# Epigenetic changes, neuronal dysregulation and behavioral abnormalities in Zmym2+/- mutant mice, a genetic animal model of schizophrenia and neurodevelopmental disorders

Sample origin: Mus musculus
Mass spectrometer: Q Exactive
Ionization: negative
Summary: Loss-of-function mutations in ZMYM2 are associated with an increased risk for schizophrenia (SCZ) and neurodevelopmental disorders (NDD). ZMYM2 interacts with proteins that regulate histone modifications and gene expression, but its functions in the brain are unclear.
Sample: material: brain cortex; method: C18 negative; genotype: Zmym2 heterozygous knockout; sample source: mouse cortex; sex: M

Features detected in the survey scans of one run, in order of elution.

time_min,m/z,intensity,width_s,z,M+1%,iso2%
16.84,133.999,2.6e6,2,-,-,-
16.84,136.891,1.8e6,5,-,-,-
16.84,138.970,1.7e6,2,-,-,-
16.84,110.007,1.2e6,5,-,-,-
16.84,149.988,1.2e6,6,-,-,-
16.84,149.989,8.6e5,5,-,-,-
16.84,135.894,6.2e5,15,-,-,-
16.85,150.004,3.0e5,1,-,-,-
16.86,107.036,1.8e6,1,-,-,-
16.86,146.011,1.2e6,12,-,-,-
16.86,131.036,9.4e5,1,-,-,-
16.86,145.052,6.5e5,1,-,-,-
16.86,133.052,3.8e5,1,-,-,-
16.86,172.063,3.8e5,1,-,-,-
16.86,157.052,3.6e5,1,-,-,-
16.86,130.041,3.2e5,1,-,-,-
16.88,149.975,3.9e5,3,-,-,-
16.92,133.999,2.2e6,3,-,-,-
16.92,136.891,1.8e6,3,-,-,-
16.92,135.895,5.9e5,12,-,-,-
16.92,213.078,5.5e5,2,-,-,-
16.92,83.025,9.8e5,2,-,-,-
16.92,145.052,4.1e5,2,-,-,-
16.93,138.970,2.0e6,8,-,-,-
16.93,122.976,1.6e6,9,-,-,-
16.93,114.934,2.9e5,12,-,-,-
16.93,136.891,1.7e6,1,-,-,-
16.93,132.868,3.3e5,18,-,-,-
16.94,107.036,2.7e6,1,1,4,7
16.94,131.036,2.2e6,1,-,-,-
16.94,90.009,6.8e5,1,-,-,-
16.94,130.041,6.5e5,1,1,6,-
16.94,172.062,5.7e5,2,-,-,-
16.94,157.052,5.5e5,1,-,-,-
16.94,118.041,4.5e5,2,-,-,-
16.94,116.025,4.5e5,2,-,-,-
16.94,92.025,4.4e5,2,-,-,-
16.94,91.030,3.2e5,2,-,-,-
16.94,186.078,3.0e5,2,-,-,-
16.94,147.068,3.0e5,2,-,-,-
16.94,120.057,4.2e5,1,-,-,-
16.94,132.057,3.7e5,2,-,-,-
16.95,133.052,6.8e5,2,-,-,-
16.95,150.012,4.0e5,1,-,-,-
16.95,149.976,3.7e5,2,-,-,-
16.96,150.014,2.8e5,5,-,-,-
16.97,133.999,2.0e6,4,-,-,-
16.97,110.007,1.2e6,5,-,-,-
16.97,122.976,1.1e6,3,-,-,-
17.00,110.008,1.1e6,2,-,-,-
17.01,150.012,3.5e5,2,-,-,-
17.02,131.036,1.1e6,1,1,13,-
17.03,145.052,1.1e6,1,-,-,-
17.03,83.025,1.1e6,2,1,3,-
17.03,157.052,6.7e5,1,-,-,-
17.03,121.052,5.8e5,1,-,-,-
17.03,172.063,5.4e5,1,-,-,-
17.03,130.041,5.1e5,1,-,-,-
17.03,133.052,4.4e5,2,-,-,-
17.03,134.036,4.3e5,1,-,-,-
17.03,171.067,4.2e5,1,-,-,-
17.03,223.073,4.0e5,1,-,-,-
17.03,213.089,4.0e5,1,-,-,-
17.03,147.068,3.9e5,1,-,-,-
17.03,120.057,3.3e5,3,-,-,-
17.03,158.047,3.2e5,1,-,-,-
17.03,159.067,3.1e5,1,-,-,-
17.03,118.041,3.1e5,2,-,-,-
17.03,107.036,1.4e6,1,1,8,17
17.03,138.970,9.6e5,6,-,-,-
17.03,122.976,8.6e5,6,-,-,-
17.04,133.999,2.2e6,3,-,-,-
17.04,110.008,1.3e6,2,-,-,-
17.05,223.073,2.9e5,1,-,-,-
17.07,150.008,3.0e5,2,-,-,-
17.07,149.977,3.2e5,2,-,-,-
17.08,110.008,9.3e5,2,-,-,-
17.08,150.013,3.3e5,2,-,-,-
17.10,133.999,2.1e6,4,-,-,-
17.10,146.011,1.2e6,4,-,-,-
17.10,110.007,1.1e6,2,-,-,-
17.10,149.988,8.2e5,9,-,-,-
17.10,136.999,4.6e5,3,-,-,-
17.10,409.310,3.2e5,3,1,45,-
17.13,149.989,6.5e5,8,-,-,-
17.14,146.011,1.2e6,9,-,-,-
17.14,122.976,7.3e5,4,-,-,-
17.15,107.036,6.9e5,3,-,-,-
17.17,110.007,1.1e6,4,-,-,-
17.18,107.036,1.3e6,1,1,4,-
17.18,83.025,9.2e5,4,-,-,-
17.18,131.036,8.1e5,2,1,12,-
17.18,145.052,7.3e5,2,1,7,-
17.18,133.052,4.4e5,4,-,-,-
17.18,149.975,4.2e5,1,-,-,-
17.18,90.009,3.0e5,2,-,-,-
17.18,132.057,2.9e5,5,-,-,-
17.18,133.999,2.0e6,5,-,-,-
17.18,136.891,1.1e6,4,-,-,-
17.19,130.041,5.7e5,3,1,7,17
